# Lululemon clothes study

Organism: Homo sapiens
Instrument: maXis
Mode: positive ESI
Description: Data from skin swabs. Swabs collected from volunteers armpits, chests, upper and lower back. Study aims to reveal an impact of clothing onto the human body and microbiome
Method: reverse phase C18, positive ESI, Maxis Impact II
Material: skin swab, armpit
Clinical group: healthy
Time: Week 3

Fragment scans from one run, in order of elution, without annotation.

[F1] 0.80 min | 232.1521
85.0267 37
85.0432 17
102.0528 29
157.0828 28
163.9706 25
177.0431 21
186.1113 28
188.0875 28
188.1094 26
199.1007 26
213.9197 18
215.0338 31
217.1122 26
232.1497 100

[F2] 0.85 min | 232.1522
75.0700 47
85.0287 100
132.1007 49
144.0494 47
147.1130 29
173.0776 25
181.1182 26
187.1333 28
188.1016 36
190.0568 22
227.0601 28

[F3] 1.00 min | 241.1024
103.0548 21
113.0632 16
124.0651 19
161.0941 18
163.0411 8
165.0766 15
168.1045 22
179.0333 16
180.0927 18
181.0802 20
213.0991 12
224.0597 8
224.9579 16
241.1038 100

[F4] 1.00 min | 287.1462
107.0491 14
113.0606 100
113.0874 17
114.0628 16
157.0852 15
207.0493 18
211.1095 15
212.0683 18
216.0805 14
229.1590 12
230.0780 30
270.0385 13
271.0769 15
273.1663 15

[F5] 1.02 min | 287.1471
113.0581 100
114.0607 19
157.0829 25
158.0803 18
183.1066 18
197.0184 18
215.0281 26
216.1304 20
227.1258 16
230.0614 19
230.0844 17
253.1533 30
261.0981 22
285.1341 16

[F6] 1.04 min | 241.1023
113.0550 30
121.0954 28
124.0320 15
157.0844 22
164.1112 23
183.0960 12
201.1830 28
208.1055 14
222.1118 21
223.0507 22
223.0834 16
224.1376 22
225.1435 21
241.1033 100

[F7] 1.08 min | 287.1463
99.0376 6
113.0597 100
114.0631 16
183.1151 11
197.1111 8
209.0578 11
211.1031 14
215.1337 6
224.0216 8
230.0801 8
247.0723 14
269.0193 7
285.1280 12
285.2155 7

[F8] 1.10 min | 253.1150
101.0594 25
106.0504 29
107.0845 19
120.0750 26
121.0956 27
166.0894 25
207.1131 15
211.9792 18
219.1424 23
219.2102 23
234.9571 22
235.0395 32
235.1067 31
253.1175 100

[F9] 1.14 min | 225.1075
107.0780 17
167.0885 20
168.0839 15
169.0432 17
179.1427 18
181.1205 20
185.0465 18
198.0792 19
206.1048 16
206.1534 16
209.0803 20
209.1186 24
209.1552 20
225.1074 100

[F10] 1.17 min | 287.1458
113.0587 100
114.0736 17
135.1261 14
157.0905 23
167.1044 12
186.0938 15
214.0510 14
242.0795 20
243.1031 10
246.9937 14
268.1670 22
277.0511 12
279.0668 13
285.1349 20

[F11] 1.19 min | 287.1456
85.0396 28
113.0602 100
116.9782 29
142.1317 22
156.9782 24
157.0855 25
158.0880 23
184.0971 27
225.0401 21
229.0991 21
241.0551 22
243.0471 26
282.1761 25
284.9764 26

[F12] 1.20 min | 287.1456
97.0910 19
113.0590 100
114.0595 15
152.1061 15
186.0830 12
193.1606 12
200.0490 13
223.0625 11
225.0163 17
243.0317 14
251.1422 15
268.1539 13
283.9988 11
287.1491 10

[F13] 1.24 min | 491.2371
113.0571 17
175.0326 18
188.0719 29
199.9139 18
205.0983 100
205.1370 21
206.1008 38
245.0165 25
250.1555 21
252.1058 26
319.1699 20
330.1171 21
420.9542 19
489.1492 19

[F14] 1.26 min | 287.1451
113.0607 100
116.0625 14
146.0280 25
183.1095 23
191.0684 12
220.2135 7
225.0419 18
227.0510 9
227.1170 19
229.1262 14
243.0442 16
244.0512 18
258.1367 16
285.1516 17

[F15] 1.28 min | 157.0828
113.9949 24
132.0800 34
132.8348 5
140.9494 21
141.1007 23
157.0831 100

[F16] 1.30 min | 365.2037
101.0953 16
120.0829 16
159.0862 12
160.0774 13
183.1021 14
188.0707 85
189.0736 26
205.0976 100
206.1003 40
233.0727 12
295.0931 16
302.0820 12
319.0704 17
321.1298 12

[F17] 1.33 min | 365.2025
132.0808 13
142.0534 14
144.0470 13
144.0844 14
146.0584 17
160.0723 13
183.1041 24
188.0703 100
189.0703 22
190.0732 13
205.0560 13
205.0976 94
206.1000 53
207.1013 14

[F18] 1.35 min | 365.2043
99.0792 14
146.0353 13
168.0843 9
181.0818 9
188.0704 100
189.0733 19
205.0984 71
206.0739 13
206.1005 22
253.1158 11
302.0961 10
317.1420 10
318.0648 12
345.1009 11

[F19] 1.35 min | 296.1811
88.9156 9
136.0677 10
151.0962 19
165.0873 16
182.1597 10
183.0980 100
184.1010 43
208.0914 14
225.0302 14
229.0331 12
230.9872 12
237.1231 9
278.1232 19
279.1438 13

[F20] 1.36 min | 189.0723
93.0756 26
99.0455 16
118.0645 34
137.0545 18
141.0844 19
143.0704 43
143.1474 15
144.0793 30
146.0623 100
147.0630 18
147.0816 23
153.0880 17
170.0602 34
171.0588 21

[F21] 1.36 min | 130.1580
83.0988 11
118.0123 14
130.1599 100

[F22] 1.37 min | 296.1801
83.0475 10
114.0929 8
123.0847 10
139.0504 8
143.0021 9
171.0796 8
182.0817 8
183.0733 14
183.0991 100
183.1276 9
184.1029 15
233.0772 9
238.0040 9
261.1180 8

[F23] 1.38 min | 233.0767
86.0971 20
128.0812 19
156.0665 26
169.0850 27
172.0735 18
180.0531 26
197.0775 10
207.0499 28
214.0746 15
215.0636 30
215.1424 20
216.0577 18
217.0570 18
233.0783 100

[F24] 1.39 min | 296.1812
84.0435 5
114.0928 8
133.0553 7
165.0948 9
174.7850 9
181.1127 5
183.0988 100
184.1010 8
189.1079 9
203.0629 6
227.9791 10
255.2236 10
261.1852 6
275.2641 7

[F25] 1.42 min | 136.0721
91.0538 13
136.0729 100

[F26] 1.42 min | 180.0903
124.0497 41
124.0652 71
125.0944 49
142.0651 80
143.1138 76
144.1066 66
156.9831 63
157.9727 83
161.9497 32
162.0739 93
162.9955 51
171.0898 85
172.9992 71
180.0917 100

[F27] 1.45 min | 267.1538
97.9700 18
120.0500 23
153.9957 20
160.0948 19
180.0795 19
189.0858 15
195.1222 13
209.0775 15
233.0707 12
244.0198 15
249.1453 13
255.2012 12
265.1328 15
267.1539 100

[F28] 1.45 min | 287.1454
113.0598 100
114.0622 38
114.0927 17
119.0854 9
143.1161 13
144.1065 11
200.0714 24
223.2081 18
241.0363 17
243.0471 23
269.1363 19
285.1273 10
285.1812 17

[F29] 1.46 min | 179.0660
95.0493 50
123.0404 89
124.0475 67
143.1057 100
144.1066 58
147.0428 61
148.9591 28
149.9793 97
159.9714 61
161.9700 39

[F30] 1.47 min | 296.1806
86.0966 19
101.0572 16
136.0722 8
139.0455 11
151.0494 13
182.0734 10
183.0636 12
183.0967 100
183.1714 15
184.1021 12
217.1565 18
220.0656 17
237.2209 6
279.1666 10

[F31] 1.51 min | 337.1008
115.0519 25
147.0114 30
175.0378 25
179.0602 29
183.0997 45
187.0894 23
207.1011 33
223.1160 31
229.1110 32
237.1104 32
279.1233 23
297.1318 31
313.2135 23
337.1001 100

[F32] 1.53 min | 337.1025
120.0807 20
163.0796 18
175.0274 20
177.0457 16
181.0739 33
183.0983 16
206.0823 15
207.0927 14
247.9713 15
293.0270 18
293.9413 22
318.1888 19
335.1039 19
337.1039 100

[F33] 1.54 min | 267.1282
97.1028 14
187.0842 16
214.9116 16
219.1479 17
220.1219 19
223.1436 20
231.1353 16
241.0335 19
249.0261 18
249.0858 15
249.1110 16
249.2587 14
251.2024 21
267.1294 100

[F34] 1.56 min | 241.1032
119.0876 100
120.0806 51
165.0205 77
177.1546 54
179.0095 97
181.0751 62
183.0905 33
184.1051 74
223.1904 67
224.2150 87
228.1474 44
231.0443 64

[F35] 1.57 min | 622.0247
245.9150 23
252.0361 35
252.9380 28
254.9228 41
256.9445 32
274.9205 27
287.9525 28
320.1382 25
349.9637 41
352.9616 26
414.9569 24
462.8477 27
551.3979 24
622.0283 100

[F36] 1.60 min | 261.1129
86.0675 88
90.0854 56
143.1068 59
144.0804 61
148.1219 73
154.0873 76
159.0968 100
171.0638 81
189.0066 73
207.0955 93
227.1280 59
228.1325 61
243.0784 59
245.0840 85

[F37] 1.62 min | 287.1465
104.1089 18
112.9216 22
113.0601 100
114.0621 29
129.0475 27
138.0563 28
212.0629 17
225.1674 15
243.0535 26
246.9750 16
253.0047 21
261.0919 31
263.0811 18
264.0867 17

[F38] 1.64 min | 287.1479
113.0597 100
130.0857 16
143.0138 19
143.0924 24
151.1131 18
175.1010 21
227.0899 19
240.1345 41
243.0596 21
245.0695 16
251.0350 19
261.0693 14
285.1312 16
287.1454 19

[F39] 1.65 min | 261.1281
113.0587 10
155.1049 11
159.0935 11
160.0898 9
198.1182 13
199.0659 11
207.0609 10
207.1440 9
215.0592 11
225.1487 12
243.0518 15
243.0750 9
245.0924 19
261.1301 100

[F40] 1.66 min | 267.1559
97.1027 27
174.9929 13
207.0094 14
209.1841 16
221.0681 14
225.1224 22
239.1602 18
244.0292 15
247.0530 14
249.1223 18
251.1200 13
251.1579 18
251.1989 20
267.1526 100

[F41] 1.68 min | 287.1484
112.9405 26
113.0578 100
114.0628 18
114.9301 13
141.0911 20
150.9171 15
167.1042 26
173.0854 19
222.0195 21
229.0716 23
229.1680 21
237.0427 14
271.1294 14
275.1051 14

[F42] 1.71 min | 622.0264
166.9499 14
245.9306 17
245.9805 18
267.9354 16
269.9472 36
287.9490 18
311.9424 16
330.0337 14
430.1520 13
439.2241 14
455.9881 18
475.9863 14
508.0155 16
622.0293 100

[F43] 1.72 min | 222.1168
87.0438 74
141.0699 74
169.1209 65
181.0777 50
183.1066 71
192.0632 100
203.0684 44
203.1036 97
204.0857 47
205.0836 71
205.1228 97
206.0877 65
215.0602 82
219.9591 62

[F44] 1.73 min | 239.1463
133.0925 82
152.0741 64
163.0826 90
164.0778 64
169.0276 74
170.9725 69
173.0829 62
177.1121 90
196.1026 56
220.0389 62
221.0782 82
221.1332 74
237.1134 77
239.1490 100

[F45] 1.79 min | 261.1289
86.0988 4
89.0620 5
118.0879 6
130.0017 5
150.0671 4
163.0337 5
167.1069 7
203.0487 4
216.0574 5
225.0836 5
237.0369 5
242.0083 5
243.1155 4
261.1285 100

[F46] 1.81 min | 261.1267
100.0430 11
139.0223 12
178.0121 12
179.1139 9
181.1291 11
186.0969 12
191.1072 8
203.0548 9
225.1439 10
227.1233 11
228.0728 12
245.0918 12
251.0513 13
261.1276 100

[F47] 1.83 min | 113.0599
113.0588 100
113.0953 73

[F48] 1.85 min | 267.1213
96.0442 94
96.0832 100
137.0615 88
181.0459 71
197.0943 59
207.0671 53
209.0721 74
223.0212 65
224.0454 62
248.1220 56
249.1426 41
254.1180 76
257.1077 26

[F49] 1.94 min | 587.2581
111.0795 17
257.1422 22
262.1190 19
275.1595 21
310.1295 38
311.1547 23
313.1147 100
313.2414 23
314.1200 26
315.1066 19
315.2101 23
485.6971 28
501.1752 21
587.2516 23

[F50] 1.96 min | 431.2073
84.0442 23
129.0663 51
147.0733 27
183.0414 33
201.0518 48
219.0627 31
257.1094 22
257.1491 100
258.1478 49
275.1625 58
310.1074 22
329.1086 34
373.1078 25
392.1159 20

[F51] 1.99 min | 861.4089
183.0437 17
209.0603 18
251.0710 18
251.1043 19
257.1488 16
268.0963 20
269.0876 20
286.1139 16
310.1080 15
373.1037 23
374.1070 14
501.1873 35
587.2596 100
588.2606 42

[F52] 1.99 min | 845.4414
129.0654 5
257.1475 10
275.1601 28
276.1626 5
279.1255 6
297.1419 100
298.1464 21
371.1231 5
401.1262 8
415.1156 5
571.2913 14
573.2714 8
587.2587 20
588.2580 11

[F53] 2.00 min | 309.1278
111.0733 8
114.0991 11
128.1036 5
139.0478 10
154.0155 6
156.0787 7
178.0622 7
180.1036 8
181.0831 9
208.0997 7
217.0948 8
221.0297 11
247.0249 6
309.1288 100

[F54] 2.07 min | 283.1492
139.0740 14
169.0515 14
173.0913 15
191.0742 13
192.1107 15
193.0392 13
199.1716 13
215.0258 11
217.0367 19
246.1561 12
253.0875 12
265.1385 12
281.1339 39
283.1494 100

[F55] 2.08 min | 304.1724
103.0511 15
113.0340 15
113.0602 100
113.1124 16
114.0611 20
122.0376 20
137.0588 62
139.0522 22
174.0253 16
201.1495 18
209.0522 16
241.0741 16
242.1854 18
262.1135 15

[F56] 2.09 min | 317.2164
106.0482 7
111.0799 13
114.0907 7
150.0599 7
159.0887 7
172.1068 13
189.1319 17
190.1296 7
198.0945 7
200.1057 9
231.1423 14
282.1797 7
299.2077 13
317.2178 100

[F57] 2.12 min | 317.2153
111.0812 10
112.0850 7
116.0723 9
127.0842 13
149.0607 8
154.0920 7
172.1070 11
200.0995 10
215.1114 10
231.1409 10
273.1203 9
282.1778 9
299.2031 9
317.2155 100

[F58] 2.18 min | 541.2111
167.0632 9
173.1564 11
175.1340 9
185.0820 9
195.0853 100
196.0850 9
251.1264 9
293.1529 11
295.1441 11
299.1449 14
359.1997 12
436.8901 13
525.1562 10
538.2526 10

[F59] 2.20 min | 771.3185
97.1024 4
136.0723 4
162.0202 14
164.0184 4
178.8845 3
179.0483 74
293.1522 100
293.2562 5
294.1579 19
295.1457 8
405.0177 3
471.0804 3
475.9166 4
670.6974 4

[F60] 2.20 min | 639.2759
162.0260 22
163.0618 11
179.0469 63
179.1563 12
185.0839 18
261.7167 11
293.1515 100
293.2316 11
294.1575 16
295.1489 14
339.1443 12
341.1571 12
381.1409 14
603.1719 12

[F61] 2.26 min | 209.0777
105.0354 15
109.0946 17
117.0902 34
149.0612 16
169.1158 19
178.0569 17
178.0915 21
179.0309 23
181.0859 14
190.0978 15
192.0909 17
193.1413 33
194.0503 14
209.0760 100

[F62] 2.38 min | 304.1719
113.0590 100
129.0656 26
129.0837 22
138.0609 24
189.0695 27
207.1384 24
215.0924 22
218.0730 31
227.0988 28
239.0401 31
275.0855 31
287.0880 24
294.0913 22
302.2063 23

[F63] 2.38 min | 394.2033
98.0628 33
111.0816 28
128.0923 28
130.0493 28
156.0746 100
161.0816 26
207.1068 34
211.1328 36
234.0843 27
239.1295 46
266.0546 27
285.0737 26
339.1844 32
394.2079 39

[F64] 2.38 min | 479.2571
197.1639 22
209.0775 34
233.0796 23
241.1391 36
251.1249 100
252.1259 36
261.0918 27
267.1179 35
273.1205 22
283.1465 24
301.1030 28
319.1128 25
358.1436 23
477.1333 29

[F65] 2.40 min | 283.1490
123.0491 21
123.0867 21
127.0755 24
194.0888 21
195.0972 24
205.1226 23
214.8821 33
223.0118 21
231.1350 31
243.1319 31
249.1441 28
265.1434 42
266.1402 20
283.1509 100

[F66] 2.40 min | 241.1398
99.0096 22
109.0987 19
113.0591 21
143.1066 18
144.1030 17
151.0763 18
155.1085 20
170.0623 21
178.0861 20
202.1076 17
223.1070 18
223.1308 17
225.1373 16
241.1414 100

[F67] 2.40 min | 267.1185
97.0654 24
145.0308 38
150.9123 27
167.1069 27
178.8709 34
182.0760 23
189.0968 27
221.0918 28
225.0656 27
229.0296 25
230.0433 23
231.0745 32
249.1139 76
267.1217 100

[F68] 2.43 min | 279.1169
85.0672 34
109.0921 26
120.0814 91
125.0966 27
132.1014 25
155.1075 28
187.0940 28
189.0860 34
207.1184 25
207.1442 23
232.1445 26
235.0971 25
243.1198 67
279.1196 100

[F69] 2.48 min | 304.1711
95.0494 32
109.0656 36
113.0595 100
114.0631 56
129.0883 28
145.0982 27
159.0697 33
163.0313 28
163.1178 40
166.1251 29
184.1404 29
243.0924 29
287.1490 39
302.1950 42

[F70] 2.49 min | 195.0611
101.0573 13
108.0820 12
120.0677 9
134.9179 15
136.0746 12
137.0801 12
141.0559 10
148.0732 11
149.1222 11
195.0620 100

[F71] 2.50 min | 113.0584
113.0601 100

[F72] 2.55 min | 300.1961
102.0935 47
109.0634 34
123.1164 33
145.0501 36
149.0537 30
163.0719 35
188.0796 30
193.1345 60
195.1391 36
202.1044 100
203.0743 83
209.0776 34
265.1362 30
281.1066 41

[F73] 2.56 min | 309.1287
99.0869 5
139.0431 12
173.0725 6
174.0800 6
189.1270 6
191.0778 9
195.0777 6
198.1129 5
241.0549 6
248.1309 6
250.0702 13
263.1003 5
273.1599 5
309.1298 100

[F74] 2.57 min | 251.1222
101.0251 22
107.0501 19
109.1070 23
119.0158 19
136.0768 14
147.0645 14
150.1305 16
155.0329 20
163.0514 18
173.1458 17
175.9901 17
219.0150 20
219.2243 18
251.1224 100

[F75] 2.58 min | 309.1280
109.0655 8
142.9424 11
143.0829 8
175.9824 7
177.1043 8
183.0313 8
191.0050 8
252.1248 7
265.2595 8
268.0171 7
286.0329 7
293.2008 8
307.1425 7
309.1305 100

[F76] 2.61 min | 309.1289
85.0985 10
88.0389 10
140.0383 9
171.0665 10
175.1328 11
191.0987 10
193.0251 14
202.1078 12
209.1555 14
224.0317 10
268.0285 10
307.1109 10
307.1602 17
309.1301 100

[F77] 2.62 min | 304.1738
113.0601 100
114.0642 11
114.0992 13
143.0782 11
145.0886 10
159.0837 11
165.0975 11
227.0991 10
242.0147 10
247.0236 11
261.0470 11
280.1760 12
282.0191 10
287.1409 11

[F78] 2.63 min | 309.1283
123.1175 8
135.0657 9
160.0292 13
166.0734 9
179.1212 8
197.0798 10
211.1355 10
229.0354 9
231.0561 11
238.1539 14
249.1010 11
293.2071 11
298.0797 11
309.1292 100

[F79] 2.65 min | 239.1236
99.0502 5
121.1061 5
123.0750 5
125.0585 5
125.0986 5
134.1068 5
139.0499 5
167.1092 6
175.1139 5
204.0996 6
220.0829 6
221.1170 10
222.1179 5
239.1252 100

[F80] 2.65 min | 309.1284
91.0651 7
127.0776 9
151.1128 8
155.0501 7
161.0940 7
170.0647 7
185.0220 9
202.0903 7
216.1009 7
232.9883 8
251.1386 9
289.0818 10
307.1286 8
309.1295 100

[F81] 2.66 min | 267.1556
95.0822 15
139.0734 16
169.0346 18
169.1103 16
191.0211 18
203.1022 16
213.1164 15
221.0797 20
221.1567 13
231.0984 13
249.0789 18
249.1102 28
250.1518 22
267.1542 100

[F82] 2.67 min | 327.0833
97.0633 22
123.0468 27
131.0868 24
159.0741 28
175.0373 100
175.0612 26
176.0384 37
176.0560 24
183.0767 24
267.0801 93
274.1479 28
311.1841 23
325.1524 28
325.1609 28

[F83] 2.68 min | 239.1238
96.0421 25
99.0375 27
107.0884 28
109.0635 22
128.0586 26
138.1031 23
161.1030 28
161.1323 25
163.0745 36
187.0978 26
191.1124 22
220.1632 24
223.1519 26
239.1237 100

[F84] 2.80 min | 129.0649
83.0607 9
129.0657 100

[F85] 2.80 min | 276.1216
111.0809 100
112.0852 18
134.0128 12
160.0247 10
169.0561 17
203.0343 11
220.0869 23
221.0443 14
246.0958 11
246.1135 12
251.1009 14
269.1150 21
270.0939 11
270.1245 11

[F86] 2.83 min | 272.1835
85.0290 16
85.0470 11
95.0844 9
124.1164 10
135.0845 9
179.0683 12
184.0729 8
196.0471 11
209.1167 10
213.1170 14
228.0845 8
237.1536 9
247.0283 8
272.1841 100

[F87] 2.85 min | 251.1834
117.0890 85
117.1163 26
137.0942 19
175.1327 28
177.0887 19
181.0139 25
189.1247 21
193.1389 19
195.0282 20
197.0497 27
205.0889 27
227.0274 19
233.1161 22
251.1854 100

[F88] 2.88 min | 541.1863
135.1218 13
175.1321 20
181.0499 100
182.0513 15
199.0285 12
199.0629 15
211.0970 12
241.1031 25
243.1722 14
287.1159 13
289.1069 14
307.0108 14
325.1345 14
343.1090 22

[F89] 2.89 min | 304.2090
76.0186 8
103.0375 8
113.0613 36
114.0632 8
128.1083 10
158.0857 22
162.0225 9
195.0754 9
228.9939 8
268.1526 11
285.1827 24
286.1849 10
302.1968 27
304.2098 100

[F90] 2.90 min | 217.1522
93.0660 16
95.0840 16
113.0604 33
113.0964 19
125.0980 16
140.1164 16
153.1299 17
155.0779 16
157.0857 13
157.1233 14
173.0798 24
181.0863 17
199.1322 21
217.1513 100

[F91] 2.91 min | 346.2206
85.0389 8
100.0868 10
113.0594 8
167.1034 26
177.0908 8
177.1259 8
195.0755 8
205.1175 9
232.1169 15
233.1215 8
269.1364 11
270.1461 17
295.1427 7
346.2215 100
